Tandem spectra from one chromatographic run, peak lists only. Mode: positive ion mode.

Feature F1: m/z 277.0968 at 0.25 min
m/e	rel_int
109.9873	364
116.0164	364
161.0747	496
189.0058	408
197.0266	364
213.0644	767
222.0147	371
238.0371	396
257.9567	459
259.0706	999

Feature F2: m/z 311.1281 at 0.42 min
m/e	rel_int
95.8849	204
136.0741	357
148.0531	215
151.0895	230
160.1307	346
165.0551	577
166.0838	300
182.0799	999
225.1091	227
294.1029	373

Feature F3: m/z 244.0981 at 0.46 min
m/e	rel_int
116.0723	500
122.0592	511
147.0775	534
169.0976	738
187.1104	931
204.0347	670
223.9966	568
225.1167	659
229.1170	863
244.0944	999

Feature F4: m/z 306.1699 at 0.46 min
m/e	rel_int
129.0658	403
132.0767	371
146.0775	324
148.0833	319
157.0602	340
160.1321	345
175.0741	962
187.1447	303
219.1341	999
286.1825	303

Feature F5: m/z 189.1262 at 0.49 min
m/e	rel_int
114.0208	434
117.9561	405
133.1057	481
142.0881	462
143.1156	829
144.1022	481
145.9549	452
178.0514	519
187.1461	650
189.1233	999

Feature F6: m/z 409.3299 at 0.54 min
m/e	rel_int
136.0843	337
149.0221	344
188.1330	337
206.1426	733
227.9337	428
228.1211	460
257.1584	305
276.2142	311
407.0870	402
409.3282	999

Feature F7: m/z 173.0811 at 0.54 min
m/e	rel_int
100.0889	508
123.0551	456
127.0096	448
131.0586	508
140.0174	413
141.0508	474
152.0611	439
158.0920	491
159.0720	999
173.0794	672

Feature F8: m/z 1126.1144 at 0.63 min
m/e	rel_int
77.9139	359
187.9664	307
188.0677	666
205.0968	281
206.1050	999
315.0741	268
409.1815	261
823.4809	313
881.7778	294
921.9932	385

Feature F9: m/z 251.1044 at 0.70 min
m/e	rel_int
120.0577	446
155.0438	407
166.0867	999
176.0650	475
203.0946	417
224.8940	485
234.0892	485
235.1135	921
249.0623	427
251.1075	834

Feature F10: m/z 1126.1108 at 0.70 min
m/e	rel_int
156.0740	394
188.0689	999
205.0961	999
206.1006	507
243.0620	303
525.9053	340
923.0001	522
994.3111	333
995.9183	371
1057.8702	386

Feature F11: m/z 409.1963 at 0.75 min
m/e	rel_int
78.9698	472
130.0057	395
145.0833	384
188.0730	812
189.0677	461
205.0979	999
206.1380	472
229.1190	450
348.7995	428
409.2018	472

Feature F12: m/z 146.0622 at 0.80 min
m/e	rel_int
96.0818	555
110.0061	821
117.0542	599
118.0749	644
119.0610	555
120.1090	611
128.0187	488
129.1183	999
143.0753	533
144.0735	522

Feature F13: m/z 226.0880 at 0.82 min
m/e	rel_int
94.0770	640
95.8538	628
118.0861	999
119.0870	717
151.0407	833
183.1127	666
184.9688	756
209.0772	704
209.1866	781
216.2340	679

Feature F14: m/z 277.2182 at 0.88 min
m/e	rel_int
127.0478	461
153.9875	512
188.0293	487
201.0408	602
211.0331	423
233.0734	512
257.2435	999
259.0770	628
259.1122	525
275.1469	551

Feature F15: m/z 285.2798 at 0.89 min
m/e	rel_int
136.1168	965
150.9672	999
158.0595	789
164.9924	912
205.0965	736
223.1099	789
256.0650	736
265.2543	981
267.1605	772
283.1494	806

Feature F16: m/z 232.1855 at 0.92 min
m/e	rel_int
119.9523	654
132.0995	592
170.0460	999
184.1262	716
187.0779	567
190.9727	728
191.9685	580
211.1196	580
215.1087	679
230.0839	975

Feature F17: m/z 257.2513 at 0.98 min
m/e	rel_int
141.0886	280
151.0943	290
175.0287	256
215.2040	275
237.2208	400
238.1566	294
239.1493	767
240.0955	256
255.2370	314
257.2492	999

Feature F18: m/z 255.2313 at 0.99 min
m/e	rel_int
123.1213	617
156.1013	531
178.1681	553
181.0434	617
195.2223	489
213.9951	468
215.2022	999
219.2321	446
239.1474	489
240.1664	531

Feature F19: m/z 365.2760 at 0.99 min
m/e	rel_int
142.1212	387
160.1321	677
188.0709	749
203.0748	443
205.0995	564
232.1505	435
251.1459	459
303.1878	395
307.0606	451
365.2721	999

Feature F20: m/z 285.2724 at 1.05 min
m/e	rel_int
129.0521	408
145.1408	356
150.0149	513
178.9500	391
212.0084	365
228.1319	400
236.0696	426
244.9522	348
265.1440	356
283.1589	999

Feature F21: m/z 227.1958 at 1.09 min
m/e	rel_int
92.9416	677
118.0806	569
134.0626	559
151.0396	935
152.0475	730
157.9594	580
183.1137	999
186.9565	559
211.1022	999
225.1090	677

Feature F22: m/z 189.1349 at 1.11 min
m/e	rel_int
98.9809	284
115.9564	272
116.0465	284
117.0650	297
118.0670	588
146.0583	999
163.0220	272
164.9667	259
167.9774	601
186.9201	272

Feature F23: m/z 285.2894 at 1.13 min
m/e	rel_int
112.0254	696
181.0567	785
227.0000	767
238.0368	731
239.0208	856
265.1504	749
269.2037	767
283.1212	714
283.1569	999
283.2540	714

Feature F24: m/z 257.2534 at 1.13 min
m/e	rel_int
121.0957	282
131.1063	317
139.1473	317
147.0364	310
163.1461	310
178.1601	338
219.2116	324
238.2262	351
239.1489	999
242.0701	310

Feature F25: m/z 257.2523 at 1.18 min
m/e	rel_int
143.1053	436
146.9714	409
149.1315	445
160.1381	400
197.0789	518
199.0588	390
221.0694	608
237.2134	418
239.1481	554
257.2500	999

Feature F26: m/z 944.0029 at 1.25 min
m/e	rel_int
528.0891	361
576.7774	398
601.1919	333
621.4103	333
764.4677	481
792.4810	407
870.8959	426
888.8422	379
915.7736	361
944.0006	999

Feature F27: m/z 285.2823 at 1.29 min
m/e	rel_int
108.0506	349
148.9711	404
175.0420	404
189.1663	365
241.9588	349
257.2469	389
260.9865	357
283.0834	420
283.1460	579
285.2824	999

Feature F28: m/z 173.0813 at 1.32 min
m/e	rel_int
95.0855	247
110.0082	473
114.9663	226
115.0346	290
115.0944	301
127.0793	301
149.0148	269
156.0939	242
161.0738	408
173.0787	999

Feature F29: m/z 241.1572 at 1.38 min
m/e	rel_int
95.0796	548
119.0826	494
182.1026	580
183.0998	752
197.1262	505
199.9782	666
201.1790	494
205.2017	559
221.0425	483
239.1549	999

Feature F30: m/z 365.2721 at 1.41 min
m/e	rel_int
106.0468	803
131.0242	882
142.1239	901
160.1354	862
183.9766	999
232.1608	725
251.1299	783
266.0909	921
277.1407	843
355.8633	823

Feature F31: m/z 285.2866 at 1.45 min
m/e	rel_int
101.9412	905
142.0809	829
142.1212	999
150.9843	754
154.9819	754
207.2024	716
241.9619	811
247.2388	886
257.9505	735
267.1509	848

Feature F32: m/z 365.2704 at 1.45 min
m/e	rel_int
160.1380	861
161.1344	930
182.0866	741
205.0850	775
215.9416	999
235.9902	724
320.1426	844
327.1926	913
344.1688	879
347.0028	896

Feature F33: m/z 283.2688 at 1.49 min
m/e	rel_int
112.0315	544
163.1437	455
167.1386	437
208.0507	401
210.1112	410
223.0955	384
224.1390	392
225.1077	999
225.2458	606
235.9896	401

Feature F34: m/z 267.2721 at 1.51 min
m/e	rel_int
95.0484	404
112.9857	452
140.0641	488
149.1286	416
172.9936	571
177.0086	476
195.0606	476
231.2109	452
253.1616	535
265.0688	999

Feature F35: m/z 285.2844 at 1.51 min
m/e	rel_int
129.1038	530
133.0847	510
143.1120	438
145.1189	530
211.9499	530
225.1144	449
236.9996	550
243.2302	999
258.2599	428
283.1194	469

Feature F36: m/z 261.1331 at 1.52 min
m/e	rel_int
98.9727	177
132.1020	188
147.0288	191
171.1140	173
198.1119	144
202.0857	159
216.0229	159
243.1622	141
259.0409	155
261.1366	999

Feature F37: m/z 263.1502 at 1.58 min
m/e	rel_int
118.0854	419
120.0050	482
132.9653	419
216.0579	562
218.0195	384
228.9377	392
231.0353	464
243.2538	392
261.0371	375
261.1334	999

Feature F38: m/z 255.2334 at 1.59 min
m/e	rel_int
97.0633	718
121.0297	999
194.0029	983
195.0877	702
196.0736	812
201.2067	702
219.2171	656
239.1417	718
253.0760	718
253.1075	749

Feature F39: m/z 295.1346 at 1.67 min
m/e	rel_int
120.0787	165
160.0846	128
160.1324	999
161.1377	318
166.0892	507
193.0643	123
232.1019	123
257.2456	238
275.2647	121
293.2437	556

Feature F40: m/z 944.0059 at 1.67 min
m/e	rel_int
135.0063	273
523.1644	302
704.0828	323
712.3504	410
777.8957	266
789.4619	402
793.5829	280
800.5333	295
857.5190	273
944.0031	999

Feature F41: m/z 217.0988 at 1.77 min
m/e	rel_int
123.0812	426
135.0919	393
144.0808	434
174.9808	360
176.1121	467
177.0112	475
195.1077	360
210.1630	442
213.8577	344
217.1015	999

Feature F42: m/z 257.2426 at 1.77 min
m/e	rel_int
111.9830	531
131.0240	500
183.0595	553
191.0206	553
195.1272	521
211.0468	510
214.0237	584
237.2222	617
238.2266	914
257.2448	999

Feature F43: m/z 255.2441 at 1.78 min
m/e	rel_int
101.0646	534
167.1487	556
189.1246	522
193.0422	522
219.0197	579
219.2082	579
221.0360	556
236.0903	601
237.2167	999
253.1298	511

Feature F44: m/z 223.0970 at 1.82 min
m/e	rel_int
110.0539	569
113.9610	619
137.0958	594
149.0923	519
159.1093	594
176.0756	582
183.9819	734
205.1045	607
221.2050	658
223.0931	999

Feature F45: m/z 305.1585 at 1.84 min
m/e	rel_int
98.0976	202
113.0620	132
137.9337	135
146.0917	129
157.1622	123
160.9952	120
172.0188	147
264.0074	120
289.1389	129
305.1571	999

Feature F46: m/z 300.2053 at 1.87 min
m/e	rel_int
116.0805	400
133.0845	999
135.0989	350
162.9581	407
175.1152	335
239.0999	350
239.1522	364
250.0395	371
266.8702	364
283.1757	771

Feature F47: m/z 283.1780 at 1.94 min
m/e	rel_int
96.0875	825
139.1448	666
187.0750	698
192.9733	841
221.1044	999
223.0946	714
231.0477	698
239.1494	904
243.2396	857
261.1371	889

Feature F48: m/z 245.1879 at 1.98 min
m/e	rel_int
112.0318	583
132.0998	472
159.1397	435
165.0408	509
185.0392	481
185.1231	546
187.0915	435
225.0462	472
226.1822	472
245.1871	999

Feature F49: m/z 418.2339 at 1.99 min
m/e	rel_int
129.1018	967
152.1088	952
204.0857	796
221.0928	937
239.0543	812
245.0519	765
248.9806	843
366.1954	874
402.1906	890
409.2298	999

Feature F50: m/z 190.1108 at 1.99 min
m/e	rel_int
84.0946	296
111.0250	302
130.9810	343
135.9496	308
143.0575	279
144.1004	999
149.9613	273
161.0636	279
173.0988	360
188.1302	412

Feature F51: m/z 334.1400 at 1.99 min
m/e	rel_int
112.0381	676
149.0595	764
167.0669	793
169.0794	735
242.1321	720
273.0247	735
276.1082	838
287.0416	867
316.1308	999
332.2229	720

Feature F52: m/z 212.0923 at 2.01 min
m/e	rel_int
79.9776	200
113.0191	305
115.0880	200
124.1215	200
143.0505	211
144.9971	211
165.0946	203
176.0625	222
195.1266	476
212.0914	999

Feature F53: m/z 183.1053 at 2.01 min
m/e	rel_int
97.9675	284
111.0837	331
125.0612	463
137.0996	410
141.9603	377
146.9375	284
156.0691	318
163.9178	304
181.0488	271
183.1020	999

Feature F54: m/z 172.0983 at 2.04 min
m/e	rel_int
76.0473	905
80.9042	905
112.0509	867
123.0442	961
125.1415	754
127.0793	848
152.9693	923
155.9921	415
164.9874	999
170.0561	923

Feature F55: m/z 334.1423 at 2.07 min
m/e	rel_int
167.0708	999
200.0573	462
219.1531	401
223.1338	530
288.1590	507
289.0787	409
300.1945	439
314.6648	416
315.1337	545
316.1386	409

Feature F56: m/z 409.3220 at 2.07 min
m/e	rel_int
160.1331	467
184.1173	586
200.0601	543
200.1333	500
223.0984	478
227.1473	565
241.0187	500
249.1253	467
334.0831	586
409.3272	999

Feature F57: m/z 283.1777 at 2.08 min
m/e	rel_int
121.0979	522
125.0590	555
133.0862	999
221.2379	555
241.0587	655
241.1019	489
242.0887	544
243.2296	466
253.1084	566
265.2574	466

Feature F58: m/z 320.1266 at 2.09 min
m/e	rel_int
101.0609	602
167.0695	638
169.9890	650
173.1328	999
222.1061	770
284.1222	638
313.6838	662
318.2053	939
318.2332	782
320.1254	999

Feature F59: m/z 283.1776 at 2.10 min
m/e	rel_int
134.1017	763
136.0703	736
206.9875	652
217.0396	708
223.0919	999
246.1810	902
250.1124	819
266.1463	694
275.1863	652
281.1342	694

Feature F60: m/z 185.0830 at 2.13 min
m/e	rel_int
81.9637	367
98.0366	320
138.0389	401
139.0417	367
143.9731	340
167.1132	353
169.0846	306
170.0591	306
175.0603	340
185.0814	999

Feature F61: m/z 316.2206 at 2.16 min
m/e	rel_int
129.1047	874
167.0642	856
171.0987	999
187.1105	999
207.0790	892
212.9686	856
224.1633	874
238.1565	874
258.0302	892
314.1491	945

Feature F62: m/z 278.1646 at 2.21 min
m/e	rel_int
93.0951	514
110.0290	485
194.0090	523
208.9967	495
219.0570	485
255.0530	504
259.0680	571
259.1248	504
268.0721	999
278.1624	733

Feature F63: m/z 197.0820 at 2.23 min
m/e	rel_int
105.0287	422
112.9648	321
119.0870	440
125.0545	449
128.9775	358
151.0426	385
179.0650	257
190.0788	422
195.0959	330
197.0817	999

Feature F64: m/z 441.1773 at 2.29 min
m/e	rel_int
75.0404	222
123.0815	232
135.0599	227
153.0553	217
185.0825	232
201.1423	241
389.1428	236
429.8965	275
430.1029	251
441.1737	999

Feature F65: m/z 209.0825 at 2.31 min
m/e	rel_int
117.0627	260
139.0510	307
149.0607	270
154.9594	354
179.0963	260
181.0512	250
187.1485	702
191.1007	260
199.0363	260
209.0815	999

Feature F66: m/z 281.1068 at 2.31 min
m/e	rel_int
123.0792	787
173.0305	757
185.0823	908
223.0620	923
237.0734	741
241.1388	772
259.0605	999
263.1007	999
268.0716	802
279.1820	984

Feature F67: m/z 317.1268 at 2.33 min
m/e	rel_int
148.0541	425
165.0561	410
167.0755	462
194.0552	485
197.0784	999
209.0793	723
228.1048	395
251.1048	410
263.0813	760
293.6883	522

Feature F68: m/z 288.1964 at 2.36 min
m/e	rel_int
95.0797	681
103.0070	742
117.0692	999
215.0846	681
215.1234	757
232.1414	787
233.0763	817
258.1614	817
269.2071	757
271.0618	787

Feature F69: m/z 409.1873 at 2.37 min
m/e	rel_int
155.0712	170
167.1082	184
185.1343	191
260.1512	211
319.0966	198
368.2351	194
392.2193	181
394.9120	256
406.7037	208
409.1885	999

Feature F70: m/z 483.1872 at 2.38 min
m/e	rel_int
161.0840	772
217.0779	772
225.1180	787
281.1679	863
446.9146	847
463.2725	939
474.0566	847
480.5875	909
480.7053	999
480.8275	954

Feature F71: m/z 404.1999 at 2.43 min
m/e	rel_int
110.0686	865
225.1489	820
233.1704	879
287.1426	924
353.1949	894
360.1714	835
381.2137	850
394.2119	909
402.1335	999
404.2046	820

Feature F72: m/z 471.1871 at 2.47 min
m/e	rel_int
194.0640	135
339.1319	149
401.2125	153
436.2282	156
456.2854	130
457.7405	146
458.0088	139
465.7591	146
469.1584	439
471.1847	999

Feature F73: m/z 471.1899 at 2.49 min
m/e	rel_int
109.0332	158
139.0603	155
141.1073	146
196.1101	158
266.0291	155
283.1197	196
283.1617	146
409.1810	158
469.2364	237
471.1844	999

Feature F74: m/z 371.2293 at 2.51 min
m/e	rel_int
123.0682	263
133.0855	680
177.1154	469
221.1433	271
239.1453	263
242.1134	267
332.1756	276
357.1599	254
369.2249	245
371.2288	999

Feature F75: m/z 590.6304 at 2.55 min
m/e	rel_int
186.1340	799
217.0860	813
270.1459	799
397.2437	799
398.8875	913
563.2768	813
586.7606	885
587.9809	856
588.5303	999
588.9685	942

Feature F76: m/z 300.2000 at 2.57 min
m/e	rel_int
123.1167	130
124.1124	141
132.1039	163
193.1378	259
205.0932	148
209.0885	138
216.1303	259
222.0880	128
257.2377	133
300.1985	999

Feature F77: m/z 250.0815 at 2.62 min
m/e	rel_int
125.1302	426
140.9869	443
151.0772	434
191.1064	999
204.0593	374
204.0829	391
216.1345	434
219.0056	365
230.9694	469
233.9887	478

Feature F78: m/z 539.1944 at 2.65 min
m/e	rel_int
154.0566	265
181.0461	321
227.1111	270
271.1208	265
288.1351	293
339.6570	279
383.8725	260
411.2212	283
492.2540	302
539.1900	999

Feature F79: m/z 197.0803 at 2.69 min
m/e	rel_int
89.0760	106
120.0184	680
130.8945	319
155.0686	489
172.0504	425
181.1237	361
188.0811	648
195.0972	404
195.1248	521
197.0824	999

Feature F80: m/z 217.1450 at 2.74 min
m/e	rel_int
116.0592	455
129.0691	999
152.0351	473
156.0592	437
157.0575	473
170.0745	455
174.0688	437
196.0517	384
196.0796	446
217.1442	500

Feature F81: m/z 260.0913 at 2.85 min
m/e	rel_int
127.0719	329
175.0365	329
179.1097	335
207.0995	355
209.1232	322
209.1533	329
225.1507	309
243.1148	335
258.0855	355
260.0903	999

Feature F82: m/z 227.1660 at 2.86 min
m/e	rel_int
109.1019	562
115.0089	510
148.0372	666
149.0900	510
151.1089	500
181.1451	531
187.0289	531
193.0869	541
207.0606	999
225.1984	531

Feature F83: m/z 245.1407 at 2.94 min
m/e	rel_int
97.1087	138
125.0975	238
159.1924	133
171.1022	332
189.1142	217
211.1341	478
225.1776	140
227.1287	294
243.1241	140
245.1376	999

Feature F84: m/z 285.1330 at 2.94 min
m/e	rel_int
123.0396	999
145.0090	531
148.1341	616
152.0646	574
189.0238	500
213.8030	500
267.1468	553
268.1664	531
281.9358	510
283.1483	744

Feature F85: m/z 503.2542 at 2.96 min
m/e	rel_int
209.1549	999
270.1876	363
275.0443	407
285.1328	433
317.1547	395
443.1630	458
457.1285	439
500.5457	369
501.2629	382
501.2941	401

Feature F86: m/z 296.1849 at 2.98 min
m/e	rel_int
133.0846	999
146.0872	251
155.0996	341
177.1111	538
199.1220	632
237.1045	276
243.1615	287
257.2447	243
279.1365	283
296.1853	378

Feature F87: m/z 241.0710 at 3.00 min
m/e	rel_int
104.0580	98
121.0914	106
178.1389	172
181.0447	553
193.0593	146
193.1008	106
211.0734	119
225.0641	131
239.1005	139
241.0673	999

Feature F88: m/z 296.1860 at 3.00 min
m/e	rel_int
124.0816	468
133.0813	559
152.1015	361
177.1126	404
193.1755	432
199.1258	404
201.1734	361
215.0825	432
257.2514	999
267.0984	482

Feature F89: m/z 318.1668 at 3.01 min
m/e	rel_int
97.0656	191
144.0663	205
180.8479	202
230.1474	202
233.0064	202
254.1448	251
307.1737	327
315.1695	198
316.1713	230
318.1644	999

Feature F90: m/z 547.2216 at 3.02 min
m/e	rel_int
120.0680	121
285.1303	283
293.1328	121
327.1709	194
371.1431	123
376.2253	117
443.1733	112
512.6176	145
545.1561	130
547.2159	999

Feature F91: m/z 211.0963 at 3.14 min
m/e	rel_int
116.0079	99
118.0382	86
133.0989	81
136.0820	91
167.0670	216
179.0566	79
181.0680	82
198.0859	101
209.0791	82
211.0942	999

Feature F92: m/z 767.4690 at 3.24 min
m/e	rel_int
131.0676	366
133.0872	386
177.1110	826
197.1569	360
221.1382	360
331.1390	373
590.6057	380
613.8230	400
764.1896	573
767.4590	999

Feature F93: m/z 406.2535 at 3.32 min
m/e	rel_int
124.0838	319
133.0869	452
177.1093	999
221.1387	571
243.1501	419
265.1609	433
283.1938	290
309.1917	438
395.2164	309
395.7349	300

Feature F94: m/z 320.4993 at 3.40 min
m/e	rel_int
130.0831	882
175.1381	882
177.1617	849
178.1593	882
223.0258	915
223.0764	899
233.1324	849
301.8033	999
312.1467	882
313.2660	899

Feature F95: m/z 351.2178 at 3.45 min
m/e	rel_int
124.0418	125
153.0874	109
184.0741	109
222.0439	109
229.0107	128
235.0221	118
269.7757	160
334.2176	123
340.9826	130
351.2150	999

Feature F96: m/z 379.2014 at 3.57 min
m/e	rel_int
133.0849	802
155.0965	332
166.0848	395
175.0973	361
199.1232	659
265.1376	336
359.2042	466
371.8657	437
377.1915	327
379.2003	999

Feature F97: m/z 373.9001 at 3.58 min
m/e	rel_int
124.0791	371
133.0847	717
155.0992	524
177.1145	999
221.1432	203
243.1522	218
295.1127	228
309.0834	221
309.1897	214
371.2215	260

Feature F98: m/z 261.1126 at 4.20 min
m/e	rel_int
86.8714	46
89.8648	53
131.0107	48
140.8523	48
214.0825	49
227.1291	60
237.0492	47
249.0435	49
252.2384	47
261.1113	999

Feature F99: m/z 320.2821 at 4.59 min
m/e	rel_int
123.0663	907
211.1287	851
218.1526	758
229.0200	999
237.2242	870
261.1154	870
266.2506	814
277.2110	870
302.2691	758
303.2161	870

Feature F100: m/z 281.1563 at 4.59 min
m/e	rel_int
121.1069	389
141.0676	404
165.0616	396
175.9993	373
195.0753	404
196.0856	428
198.0581	507
225.0944	404
263.1422	357
266.2451	999

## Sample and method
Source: Homo sapiens
Mass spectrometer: maXis
Preparation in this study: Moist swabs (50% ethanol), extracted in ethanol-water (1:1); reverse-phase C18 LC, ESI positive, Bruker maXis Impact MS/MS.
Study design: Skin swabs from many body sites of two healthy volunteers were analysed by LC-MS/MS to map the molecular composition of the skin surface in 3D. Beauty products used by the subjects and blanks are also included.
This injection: material: skin swab; method: electrospray ionization (positive), C18 reverse phase, maXis Impact; extract: ethanol-water (1:1); clinical group: healthy
Title: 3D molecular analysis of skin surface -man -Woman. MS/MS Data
